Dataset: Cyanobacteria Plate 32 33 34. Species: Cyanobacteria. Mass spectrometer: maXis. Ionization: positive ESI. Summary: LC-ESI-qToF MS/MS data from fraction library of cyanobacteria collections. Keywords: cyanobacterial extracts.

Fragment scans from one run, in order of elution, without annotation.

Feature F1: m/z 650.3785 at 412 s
103.021 ... 21
145.066 ... 18
146.071 ... 6
147.047 ... 100
148.048 ... 13
161.098 ... 9
189.096 ... 18
191.073 ... 17
221.083 ... 22
235.101 ... 8
239.094 ... 21
240.094 ... 8
241.095 ... 7
279.125 ... 8
307.224 ... 8
453.253 ... 69
454.254 ... 21
650.378 ... 81

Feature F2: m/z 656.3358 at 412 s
147.050 ... 5
206.155 ... 8
454.248 ... 5
455.248 ... 8
568.194 ... 5
653.441 ... 6
654.040 ... 7
656.334 ... 100

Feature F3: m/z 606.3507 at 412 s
103.020 ... 14
145.068 ... 26
147.047 ... 76
189.094 ... 13
191.073 ... 37
221.087 ... 18
235.098 ... 15
237.097 ... 10
239.094 ... 25
240.098 ... 9
279.124 ... 17
367.176 ... 20
409.226 ... 100
410.227 ... 36
411.223 ... 10
571.319 ... 8
589.316 ... 9
606.353 ... 45

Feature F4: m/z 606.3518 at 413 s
103.022 ... 10
104.021 ... 8
145.068 ... 27
147.047 ... 100
148.049 ... 13
189.094 ... 10
191.073 ... 39
235.100 ... 24
239.094 ... 14
279.125 ... 9
321.174 ... 9
335.221 ... 10
336.220 ... 7
367.180 ... 10
409.226 ... 79
410.227 ... 27
411.224 ... 12
606.350 ... 59

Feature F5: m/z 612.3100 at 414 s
284.278 ... 4
301.139 ... 5
329.204 ... 4
335.221 ... 11
336.223 ... 6
411.225 ... 6
609.364 ... 4
610.351 ... 5
612.310 ... 100

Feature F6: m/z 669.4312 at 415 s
104.993 ... 12
275.203 ... 4
297.181 ... 29
297.227 ... 3
298.184 ... 9
299.185 ... 4
335.225 ... 8
357.200 ... 100
358.203 ... 20
359.209 ... 8
665.481 ... 4
666.483 ... 3

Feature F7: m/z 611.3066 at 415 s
147.044 ... 6
149.043 ... 7
191.075 ... 6
301.152 ... 5
335.218 ... 15
336.223 ... 4
608.347 ... 5
609.324 ... 4
609.391 ... 4
611.306 ... 100

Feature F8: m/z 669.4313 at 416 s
104.992 ... 11
105.070 ... 6
275.192 ... 4
297.181 ... 44
298.184 ... 9
335.219 ... 8
357.200 ... 100
357.260 ... 10
358.204 ... 24
359.208 ... 12
665.473 ... 11
666.327 ... 4
666.475 ... 6

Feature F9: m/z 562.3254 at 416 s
100.111 ... 13
103.020 ... 16
145.067 ... 20
147.048 ... 74
161.100 ... 12
172.096 ... 14
189.094 ... 11
191.074 ... 22
193.067 ... 12
221.084 ... 21
233.116 ... 12
239.096 ... 16
254.099 ... 30
365.198 ... 100
366.202 ... 23
367.202 ... 13
527.284 ... 14
562.329 ... 20

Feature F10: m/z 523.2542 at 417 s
145.068 ... 2
146.073 ... 2
190.095 ... 2
212.091 ... 2
321.160 ... 2
322.178 ... 3
523.254 ... 100

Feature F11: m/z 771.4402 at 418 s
157.055 ... 2
167.081 ... 1
169.101 ... 1
175.082 ... 2
213.113 ... 1
228.144 ... 1
251.124 ... 1
313.272 ... 2
646.351 ... 2
719.443 ... 1
735.464 ... 4
771.440 ... 100

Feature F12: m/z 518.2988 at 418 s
103.020 ... 16
145.067 ... 35
146.071 ... 7
147.047 ... 20
161.095 ... 6
189.092 ... 20
191.072 ... 20
221.082 ... 8
233.122 ... 24
234.122 ... 8
235.095 ... 11
239.097 ... 8
263.114 ... 12
279.127 ... 11
321.174 ... 100
322.172 ... 19
483.261 ... 17
518.296 ... 14

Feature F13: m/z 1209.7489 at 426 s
1042.596 ... 5
1124.695 ... 13
1127.670 ... 8
1128.678 ... 11
1209.751 ... 100

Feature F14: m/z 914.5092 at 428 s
330.194 ... 17
375.186 ... 11
914.506 ... 100

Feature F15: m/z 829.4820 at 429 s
123.083 ... 1
141.053 ... 2
151.111 ... 2
181.083 ... 2
183.111 ... 2
225.110 ... 1
309.163 ... 3
374.239 ... 2
476.331 ... 1
617.334 ... 2
777.458 ... 2
793.517 ... 2
794.521 ... 2
826.987 ... 2
827.431 ... 1
829.482 ... 100

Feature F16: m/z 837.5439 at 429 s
313.268 ... 4
505.263 ... 3
588.360 ... 3
589.369 ... 3
833.480 ... 5
834.496 ... 3
835.496 ... 2
837.543 ... 100

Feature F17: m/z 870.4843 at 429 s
155.064 ... 5
183.105 ... 5
199.090 ... 7
243.121 ... 7
271.151 ... 8
287.146 ... 11
435.209 ... 5
866.536 ... 13
867.542 ... 8
868.546 ... 6
870.483 ... 100

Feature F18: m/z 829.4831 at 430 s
123.080 ... 3
156.077 ... 2
213.111 ... 3
215.086 ... 3
219.100 ... 6
225.113 ... 3
250.176 ... 3
476.354 ... 2
617.366 ... 3
825.459 ... 12
826.455 ... 20
827.458 ... 7
829.483 ... 100

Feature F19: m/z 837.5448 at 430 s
313.271 ... 2
590.371 ... 3
833.496 ... 3
834.508 ... 2
835.489 ... 6
837.543 ... 100

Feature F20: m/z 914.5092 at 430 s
105.070 ... 13
106.086 ... 5
133.081 ... 6
148.092 ... 5
177.109 ... 6
199.092 ... 11
209.119 ... 5
225.121 ... 5
271.155 ... 5
313.275 ... 10
375.199 ... 5
910.556 ... 12
911.567 ... 6
912.565 ... 8
914.510 ... 100

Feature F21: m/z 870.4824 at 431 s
200.101 ... 8
313.274 ... 14
420.222 ... 8
476.346 ... 13
479.273 ... 9
628.376 ... 10
725.404 ... 8
867.476 ... 8
867.554 ... 12
868.542 ... 9
870.480 ... 100

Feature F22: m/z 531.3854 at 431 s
298.184 ... 7
531.384 ... 100

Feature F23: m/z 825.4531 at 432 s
105.069 ... 3
106.076 ... 3
133.083 ... 3
149.096 ... 3
155.063 ... 3
156.077 ... 3
171.061 ... 5
199.093 ... 9
200.101 ... 3
215.087 ... 3
230.107 ... 3
251.147 ... 4
287.151 ... 3
391.185 ... 3
804.475 ... 3
821.505 ... 3
822.500 ... 8
825.455 ... 100

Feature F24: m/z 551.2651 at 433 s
172.100 ... 10
177.112 ... 10
190.116 ... 6
254.100 ... 9
371.226 ... 6
395.273 ... 6
461.243 ... 7
462.235 ... 10
463.208 ... 21
464.218 ... 14
479.253 ... 6
480.260 ... 7
492.249 ... 5
523.266 ... 7
533.269 ... 16
549.260 ... 6
551.265 ... 100

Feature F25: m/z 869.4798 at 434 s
105.069 ... 8
133.086 ... 8
147.110 ... 3
199.095 ... 5
243.120 ... 4
251.143 ... 5
313.271 ... 4
327.176 ... 3
848.520 ... 5
865.518 ... 10
866.529 ... 8
867.510 ... 5
869.479 ... 100

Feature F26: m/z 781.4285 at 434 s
105.072 ... 14
121.101 ... 4
155.067 ... 6
171.061 ... 7
199.095 ... 4
215.089 ... 3
218.076 ... 5
232.093 ... 4
243.118 ... 5
271.152 ... 5
287.145 ... 4
307.225 ... 4
331.172 ... 7
375.201 ... 4
777.474 ... 8
778.478 ... 11
779.426 ... 3
781.428 ... 100

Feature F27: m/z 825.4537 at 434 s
127.040 ... 4
145.107 ... 3
171.066 ... 4
177.115 ... 3
185.081 ... 4
216.097 ... 2
232.087 ... 2
243.117 ... 4
287.150 ... 5
315.175 ... 4
329.196 ... 3
330.205 ... 3
821.513 ... 8
822.500 ... 6
823.401 ... 3
823.514 ... 3
825.455 ... 100

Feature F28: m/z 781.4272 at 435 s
133.088 ... 6
170.089 ... 7
199.096 ... 6
200.102 ... 6
227.127 ... 5
311.251 ... 5
313.270 ... 8
331.179 ... 6
332.175 ... 8
347.160 ... 6
481.248 ... 9
482.261 ... 9
585.437 ... 6
617.435 ... 6
656.380 ... 7
777.463 ... 7
778.477 ... 6
781.428 ... 100

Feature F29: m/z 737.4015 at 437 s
111.045 ... 4
127.039 ... 3
133.087 ... 4
156.073 ... 5
171.064 ... 5
188.067 ... 3
199.094 ... 7
215.088 ... 5
232.090 ... 4
243.120 ... 5
287.147 ... 7
288.152 ... 3
323.202 ... 2
508.308 ... 3
612.355 ... 2
733.457 ... 6
734.449 ... 5
737.402 ... 100

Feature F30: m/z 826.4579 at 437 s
171.061 ... 11
215.086 ... 8
227.123 ... 8
273.144 ... 12
313.281 ... 7
459.265 ... 10
822.494 ... 8
823.510 ... 10
826.453 ... 100
